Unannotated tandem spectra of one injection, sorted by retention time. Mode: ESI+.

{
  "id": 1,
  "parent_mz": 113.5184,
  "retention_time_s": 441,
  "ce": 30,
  "ions": [[80.9954, 100], [90.0007, 49], [85.9932, 38], [81.9952, 25], [42.0338, 23], [91.0005, 16], [71.9901, 12], [93.0052, 11], [99.9964, 10], [86.9931, 10], [94.9984, 7], [102.0108, 5]]
}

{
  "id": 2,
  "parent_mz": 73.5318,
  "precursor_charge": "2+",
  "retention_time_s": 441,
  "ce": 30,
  "ions": [[46.0651, 100], [62.0238, 56], [71.0291, 55], [100.1121, 45], [82.5371, 33], [56.0493, 31], [73.5319, 31], [94.0451, 23], [57.0699, 18], [79.0082, 16], [126.5444, 15], [115.6943, 15]]
}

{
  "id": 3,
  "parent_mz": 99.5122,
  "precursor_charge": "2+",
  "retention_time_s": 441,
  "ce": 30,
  "ions": [[47.2893, 100], [69.0334, 84], [130.9241, 80], [63.1739, 77], [128.8031, 65]]
}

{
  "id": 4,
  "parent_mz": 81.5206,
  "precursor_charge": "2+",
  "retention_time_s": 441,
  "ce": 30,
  "ions": [[70.0127, 100], [61.0071, 76], [81.5208, 76], [79.0178, 30], [56.9649, 29], [90.5257, 29], [49.4995, 27], [54.0341, 20], [58.5046, 16], [42.0337, 15], [50.0715, 12], [40.3234, 12], [122.9612, 11], [45.1455, 11]]
}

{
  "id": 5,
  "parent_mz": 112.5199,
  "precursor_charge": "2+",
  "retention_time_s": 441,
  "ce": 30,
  "ions": [[91.5046, 100], [79.9967, 47], [100.5099, 44], [84.9944, 20], [89.0019, 18], [92.5034, 14], [117.9595, 12], [92.0058, 10], [140.9754, 8], [70.9914, 8], [80.9954, 7], [112.5193, 6], [101.5086, 6], [135.9700, 5], [101.0110, 4], [98.9976, 4], [132.5313, 4]]
}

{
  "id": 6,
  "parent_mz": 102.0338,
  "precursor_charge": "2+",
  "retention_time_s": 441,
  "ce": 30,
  "ions": [[61.0073, 100], [70.0126, 81], [81.5205, 80], [79.0179, 19], [102.0338, 18], [90.5258, 17], [56.9648, 9], [49.4993, 6], [82.0225, 5], [61.5090, 4]]
}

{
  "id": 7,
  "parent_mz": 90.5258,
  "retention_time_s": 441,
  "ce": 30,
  "ions": [[88.5035, 100], [79.4982, 69], [54.1353, 63], [48.3308, 61]]
}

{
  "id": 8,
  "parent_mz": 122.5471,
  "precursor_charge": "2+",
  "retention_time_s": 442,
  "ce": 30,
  "ions": [[81.5205, 100], [70.0126, 76], [102.0338, 55], [61.0073, 46], [90.5258, 38], [79.0178, 32], [122.5470, 6], [82.0222, 6], [102.5355, 4]]
}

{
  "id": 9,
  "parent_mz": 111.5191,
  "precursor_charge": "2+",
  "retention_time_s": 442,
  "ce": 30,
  "ions": [[90.5069, 100], [78.9990, 47], [91.5047, 43], [99.5122, 42], [83.9968, 21], [88.0043, 19], [79.9967, 15], [100.5099, 15], [115.9641, 13], [91.0059, 12], [69.9936, 8], [84.9944, 8], [89.0020, 8], [111.5199, 7], [138.9801, 7], [100.0117, 7], [79.4975, 6], [133.9748, 5], [97.9997, 5], [117.9595, 5]]
}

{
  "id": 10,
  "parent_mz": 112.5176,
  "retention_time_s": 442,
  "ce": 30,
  "ions": [[79.9966, 100], [89.0019, 42], [84.9944, 38], [42.0338, 21], [92.0058, 17], [98.9975, 12], [80.9954, 11], [70.9913, 11], [101.0107, 8], [90.0007, 7], [85.9930, 5], [93.9998, 4]]
}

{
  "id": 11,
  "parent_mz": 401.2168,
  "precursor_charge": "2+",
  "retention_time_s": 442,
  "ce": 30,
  "ions": [[352.6784, 100], [373.1917, 41], [353.1800, 37], [373.6934, 17], [139.9878, 13], [647.4217, 12], [353.6770, 9], [459.2647, 5], [648.2873, 4]]
}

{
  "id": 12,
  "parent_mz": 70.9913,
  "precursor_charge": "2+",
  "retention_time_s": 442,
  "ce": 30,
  "ions": [[113.6701, 100], [91.7392, 94], [45.6986, 91], [57.4966, 87], [45.8484, 86], [47.5257, 86], [54.4707, 80]]
}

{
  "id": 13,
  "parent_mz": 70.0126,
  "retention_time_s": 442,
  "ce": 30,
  "ions": [[68.3069, 100], [45.8381, 97], [58.0463, 94], [60.1190, 86]]
}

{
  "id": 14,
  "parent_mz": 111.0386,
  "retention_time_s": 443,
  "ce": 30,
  "ions": [[78.9989, 100], [88.0042, 47], [83.9967, 46], [91.0056, 19], [42.0338, 18], [97.9998, 15], [69.9937, 12], [100.0120, 9], [79.9967, 8], [93.0021, 6]]
}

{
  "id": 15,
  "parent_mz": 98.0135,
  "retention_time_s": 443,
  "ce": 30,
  "ions": [[56.9648, 100], [70.0651, 4]]
}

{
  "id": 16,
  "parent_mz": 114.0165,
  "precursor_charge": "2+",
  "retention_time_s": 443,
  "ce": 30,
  "ions": [[93.5033, 100], [114.0165, 67], [102.5085, 60], [81.9954, 57], [91.0005, 40], [93.0052, 15], [121.9570, 14], [92.5034, 12], [102.0104, 11], [72.9902, 11], [80.9954, 9], [86.9931, 8], [144.9723, 7], [101.5085, 7], [139.9672, 7], [94.0051, 7], [134.5299, 6], [90.0007, 5], [81.4974, 5], [90.5029, 4]]
}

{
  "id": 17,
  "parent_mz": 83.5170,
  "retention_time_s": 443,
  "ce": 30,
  "ions": [[42.0338, 100]]
}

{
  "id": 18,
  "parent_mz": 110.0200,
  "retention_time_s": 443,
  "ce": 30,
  "ions": [[78.9989, 100], [88.0042, 61], [89.0082, 51], [42.0338, 31], [83.9967, 25], [69.9936, 14], [98.0135, 13], [77.9984, 13], [110.0199, 8], [87.0036, 5]]
}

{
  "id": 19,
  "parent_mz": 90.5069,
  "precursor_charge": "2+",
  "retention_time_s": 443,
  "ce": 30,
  "ions": [[129.7016, 100], [79.4978, 94], [146.3348, 93], [52.3724, 82], [52.0581, 82], [66.7040, 81], [45.9402, 79], [72.9139, 78], [70.0388, 77]]
}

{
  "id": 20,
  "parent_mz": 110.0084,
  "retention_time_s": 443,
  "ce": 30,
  "ions": [[78.9989, 100], [89.0083, 46], [88.0042, 45], [83.9968, 40], [42.0338, 28], [97.9999, 14], [98.0134, 14], [69.9937, 13], [77.9986, 12], [82.9964, 5]]
}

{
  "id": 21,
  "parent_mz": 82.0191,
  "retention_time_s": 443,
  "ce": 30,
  "ions": [[61.0073, 100], [70.0127, 52], [42.0338, 43], [42.0385, 25]]
}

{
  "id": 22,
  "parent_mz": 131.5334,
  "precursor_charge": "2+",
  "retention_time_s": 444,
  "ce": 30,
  "ions": [[90.5069, 100], [111.0201, 58], [99.5121, 52], [78.9989, 16], [91.5046, 12], [88.0041, 8], [112.0178, 7], [91.0088, 6], [100.5098, 6], [111.5218, 5], [69.9936, 5], [131.5334, 4], [115.9639, 4], [83.9967, 4]]
}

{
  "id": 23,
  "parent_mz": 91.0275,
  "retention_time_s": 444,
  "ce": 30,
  "ions": [[85.7291, 100], [78.9983, 94], [40.1486, 88], [68.1683, 82]]
}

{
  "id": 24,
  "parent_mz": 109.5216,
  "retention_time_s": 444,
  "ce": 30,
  "ions": [[89.0082, 100], [77.9986, 74], [87.0039, 34], [42.0338, 31], [98.0135, 30], [68.9933, 13], [82.9964, 12], [77.0010, 6]]
}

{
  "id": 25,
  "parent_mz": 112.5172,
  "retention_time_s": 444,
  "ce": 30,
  "ions": [[79.9967, 100], [89.0019, 52], [84.9944, 34], [42.0339, 22], [92.0057, 14], [80.9955, 13], [70.9913, 11], [101.0113, 11], [90.0007, 9], [98.9974, 9], [85.9933, 6], [94.0001, 6]]
}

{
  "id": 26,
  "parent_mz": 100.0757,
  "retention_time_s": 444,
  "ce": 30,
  "ions": [[100.0756, 100], [59.0604, 2]]
}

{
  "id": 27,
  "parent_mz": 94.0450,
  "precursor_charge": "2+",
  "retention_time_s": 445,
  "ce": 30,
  "ions": [[94.0451, 100], [73.5318, 98], [82.5371, 84], [71.0291, 64], [62.0238, 60], [83.0377, 14], [74.0326, 14], [53.0185, 8], [81.9958, 8], [71.5297, 8], [62.5243, 8], [114.5580, 5], [82.9943, 5], [67.0216, 5], [114.0173, 5]]
}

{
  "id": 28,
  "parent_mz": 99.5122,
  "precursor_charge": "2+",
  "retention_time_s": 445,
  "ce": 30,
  "ions": [[100.0757, 100], [100.1121, 1], [98.9841, 1], [100.0392, 1]]
}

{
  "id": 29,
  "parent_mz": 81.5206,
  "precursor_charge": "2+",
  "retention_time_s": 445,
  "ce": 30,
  "ions": [[61.0074, 100], [70.0126, 59], [98.7389, 51], [81.5208, 50], [56.9649, 46], [130.8756, 44], [95.9273, 43], [88.2157, 43], [111.7535, 42], [77.1153, 41], [65.5978, 39]]
}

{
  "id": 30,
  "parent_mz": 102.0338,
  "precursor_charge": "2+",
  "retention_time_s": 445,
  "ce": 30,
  "ions": [[61.0073, 100], [70.0126, 82], [81.5206, 60], [79.0179, 17], [90.5258, 16], [102.0338, 13], [56.9648, 9], [61.5090, 5], [49.4993, 5]]
}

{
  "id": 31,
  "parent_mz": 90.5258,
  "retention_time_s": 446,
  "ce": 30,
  "ions": [[44.0495, 100], [88.0042, 37], [61.9536, 20]]
}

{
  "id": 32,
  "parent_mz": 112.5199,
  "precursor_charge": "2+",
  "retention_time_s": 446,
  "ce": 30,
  "ions": [[91.5047, 100], [100.5099, 61], [79.9967, 51], [89.0020, 31], [84.9945, 17], [117.9595, 14], [92.5033, 14], [101.5087, 10], [92.0056, 10], [140.9756, 8], [135.9702, 7], [70.9914, 7], [112.5189, 7], [101.0111, 7], [80.9956, 6], [98.9975, 4]]
}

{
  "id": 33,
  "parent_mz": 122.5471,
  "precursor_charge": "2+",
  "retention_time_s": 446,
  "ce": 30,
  "ions": [[81.5206, 100], [70.0126, 84], [102.0338, 63], [90.5258, 53], [79.0179, 47], [61.0073, 45], [122.5471, 7], [82.0226, 6], [102.5356, 5]]
}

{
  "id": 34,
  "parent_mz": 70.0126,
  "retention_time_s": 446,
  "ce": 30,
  "ions": [[42.0337, 100], [60.8423, 94]]
}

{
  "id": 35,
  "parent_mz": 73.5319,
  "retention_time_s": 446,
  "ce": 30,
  "ions": [[56.0495, 100], [46.0651, 98], [57.0336, 21], [44.0834, 16], [69.6955, 13]]
}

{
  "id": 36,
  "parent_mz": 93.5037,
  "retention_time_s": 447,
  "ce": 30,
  "ions": [[71.0291, 100], [62.0238, 91], [81.9959, 13], [67.0217, 9], [53.0185, 8], [82.0137, 7], [91.0012, 6], [42.0338, 5], [83.0380, 4], [72.9907, 4]]
}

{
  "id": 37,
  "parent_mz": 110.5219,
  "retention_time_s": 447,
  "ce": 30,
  "ions": [[78.9989, 100], [88.0042, 55], [83.9967, 38], [77.9987, 34], [42.0338, 27], [87.0038, 12], [69.9936, 12], [82.9966, 12], [97.9998, 9], [68.9934, 9], [91.0086, 5], [93.0017, 5]]
}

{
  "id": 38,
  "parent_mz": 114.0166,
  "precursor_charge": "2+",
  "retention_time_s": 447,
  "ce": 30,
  "ions": [[93.5036, 100], [114.0168, 88], [102.5086, 80], [81.9957, 69], [91.0008, 60], [93.0043, 44], [143.9743, 22], [94.0032, 20], [102.0101, 18], [121.9566, 12], [144.9837, 11], [145.9714, 11], [82.9942, 10], [101.5089, 10], [68.0496, 9], [92.5034, 9], [72.9903, 8], [72.9372, 8], [86.0601, 8], [90.0003, 8], [120.9580, 8], [94.5021, 8]]
}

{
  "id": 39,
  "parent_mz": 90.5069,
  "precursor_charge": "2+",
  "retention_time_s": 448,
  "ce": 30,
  "ions": [[44.0495, 100], [90.5067, 12], [47.3154, 11], [53.7912, 10], [71.7320, 9], [57.8194, 9], [159.5688, 9], [73.4937, 8], [55.4022, 8]]
}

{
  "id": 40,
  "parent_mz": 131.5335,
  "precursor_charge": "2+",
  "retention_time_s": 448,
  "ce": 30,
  "ions": [[90.5069, 100], [111.0201, 99], [99.5121, 84], [86.0964, 29], [88.0042, 18], [78.9989, 16], [91.5046, 12], [112.0178, 11], [100.5098, 10], [131.5334, 8], [111.5218, 8], [91.0088, 6], [138.9800, 5], [69.9936, 5], [100.0140, 5], [115.9640, 4]]
}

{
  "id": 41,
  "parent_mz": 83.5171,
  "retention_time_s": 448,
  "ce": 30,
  "ions": [[42.0338, 100]]
}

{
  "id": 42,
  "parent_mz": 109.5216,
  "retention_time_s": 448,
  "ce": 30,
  "ions": [[77.9987, 100], [87.0040, 48], [89.0082, 30], [42.0338, 20], [68.9934, 13], [98.0135, 12], [82.9965, 11], [77.0010, 6]]
}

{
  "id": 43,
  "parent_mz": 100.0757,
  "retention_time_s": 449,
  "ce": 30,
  "ions": [[100.0756, 100], [59.0604, 1]]
}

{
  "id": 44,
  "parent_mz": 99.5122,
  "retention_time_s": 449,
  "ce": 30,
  "ions": [[69.0336, 100], [58.0289, 47], [69.9181, 40], [81.8913, 35]]
}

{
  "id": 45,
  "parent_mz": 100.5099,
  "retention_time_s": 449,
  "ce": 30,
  "ions": [[59.0604, 100], [60.0444, 14]]
}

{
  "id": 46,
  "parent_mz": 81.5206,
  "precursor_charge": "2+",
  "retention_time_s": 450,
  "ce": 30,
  "ions": [[70.0126, 100], [61.0072, 69], [81.5204, 52], [58.5048, 45], [56.9647, 42], [54.0338, 40], [49.4993, 38], [79.0182, 37], [70.3785, 31], [50.4577, 30], [139.3123, 29]]
}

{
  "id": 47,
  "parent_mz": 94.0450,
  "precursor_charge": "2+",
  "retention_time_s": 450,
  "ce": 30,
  "ions": [[82.5370, 100], [94.0450, 86], [73.5318, 84], [71.0291, 68], [62.0238, 60], [83.0379, 17], [71.5299, 11], [74.0324, 10], [62.5242, 8], [81.9957, 7], [114.5582, 5], [82.0136, 4], [53.0189, 4], [102.5526, 4]]
}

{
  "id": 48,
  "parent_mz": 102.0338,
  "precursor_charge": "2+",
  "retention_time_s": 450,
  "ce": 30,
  "ions": [[70.0125, 100], [61.0072, 86], [81.5205, 69], [79.0178, 31], [90.5257, 21], [102.0337, 13], [56.9647, 9], [49.4993, 7]]
}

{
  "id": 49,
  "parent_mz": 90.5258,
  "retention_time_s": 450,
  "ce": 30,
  "ions": [[44.0494, 100], [88.0043, 6]]
}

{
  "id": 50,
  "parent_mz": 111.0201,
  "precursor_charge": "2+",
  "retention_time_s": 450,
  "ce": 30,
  "ions": [[90.5069, 100], [99.5121, 71], [78.9989, 52], [111.0201, 49], [88.0042, 31], [115.9640, 14], [83.9967, 14], [138.9798, 8], [91.5046, 8], [133.9745, 7], [69.9936, 7], [91.0079, 6], [100.0135, 6], [100.5099, 6]]
}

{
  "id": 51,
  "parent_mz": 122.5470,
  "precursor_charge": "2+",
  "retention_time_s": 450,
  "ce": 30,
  "ions": [[70.0126, 100], [81.5205, 92], [79.0178, 59], [90.5258, 51], [61.0073, 50], [102.0338, 43], [70.5145, 4], [82.0227, 4], [122.5471, 4]]
}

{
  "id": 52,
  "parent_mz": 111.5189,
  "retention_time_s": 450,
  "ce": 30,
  "ions": [[78.9989, 100], [88.0042, 63], [79.9966, 40], [83.9967, 35], [42.0338, 28], [89.0018, 25], [84.9944, 13], [98.0000, 11], [91.0077, 10], [69.9937, 9], [100.0134, 7], [93.0019, 5]]
}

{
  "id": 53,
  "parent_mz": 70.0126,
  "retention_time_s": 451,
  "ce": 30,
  "ions": [[70.0651, 100], [69.0447, 4], [70.0287, 4]]
}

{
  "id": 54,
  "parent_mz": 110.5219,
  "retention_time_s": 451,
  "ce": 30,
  "ions": [[78.9989, 100], [77.9987, 67], [88.0042, 57], [83.9967, 30], [42.0338, 29], [87.0039, 26], [82.9965, 18], [68.9934, 15], [69.9936, 11], [97.9995, 7], [90.0085, 6], [93.0018, 5], [91.0088, 4]]
}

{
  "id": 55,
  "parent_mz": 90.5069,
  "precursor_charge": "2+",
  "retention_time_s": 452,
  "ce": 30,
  "ions": [[44.0494, 100], [88.0044, 6], [155.5440, 4], [45.3278, 4]]
}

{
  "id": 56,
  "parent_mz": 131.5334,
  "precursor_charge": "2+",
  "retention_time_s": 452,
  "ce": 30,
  "ions": [[111.0201, 100], [99.5121, 94], [90.5068, 90], [86.0963, 59], [88.0041, 21], [78.9989, 15], [112.0177, 11], [100.5098, 11], [91.5045, 10], [131.5334, 8], [111.5217, 8], [100.0140, 6], [91.0087, 6], [115.9638, 4], [69.9935, 4]]
}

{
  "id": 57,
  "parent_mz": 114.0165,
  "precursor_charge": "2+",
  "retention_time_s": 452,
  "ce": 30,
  "ions": [[93.5034, 100], [81.9956, 76], [102.5086, 72], [114.0167, 70], [91.0007, 60], [93.0041, 53], [143.9743, 30], [94.0030, 24], [102.0097, 23], [68.0494, 15], [72.9371, 15], [145.9716, 14], [86.0603, 13], [81.4964, 12], [96.0441, 12], [72.9903, 12], [103.0087, 12], [144.9819, 11], [121.9565, 11], [138.9685, 11], [82.9943, 11], [121.9663, 11]]
}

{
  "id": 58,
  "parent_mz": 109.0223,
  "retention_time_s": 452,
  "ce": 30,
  "ions": [[77.9987, 100], [87.0039, 65], [89.0082, 64], [98.0135, 29], [42.0338, 21], [77.0011, 20], [86.0062, 14], [109.0221, 13], [68.9934, 9], [82.9965, 7]]
}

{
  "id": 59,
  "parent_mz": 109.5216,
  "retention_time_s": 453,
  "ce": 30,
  "ions": [[77.9987, 100], [87.0040, 55], [42.0338, 21], [89.0082, 19], [68.9934, 14], [82.9965, 12], [98.0136, 8], [77.0011, 5]]
}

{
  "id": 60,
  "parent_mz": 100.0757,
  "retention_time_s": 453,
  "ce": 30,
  "ions": [[100.0756, 100], [59.0604, 1]]
}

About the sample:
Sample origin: Lacticaseibacillus casei
Mass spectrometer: Thermo Orbitrap Exploris 120
Treatment: hydrogen peroxide oxidative stress
Material: bacterial cells
Medium: MRS
Dose: 1.5 mM
Genotype: evolved strain
Time: 2 hours
Method: positive ion mode, reversed phase
Data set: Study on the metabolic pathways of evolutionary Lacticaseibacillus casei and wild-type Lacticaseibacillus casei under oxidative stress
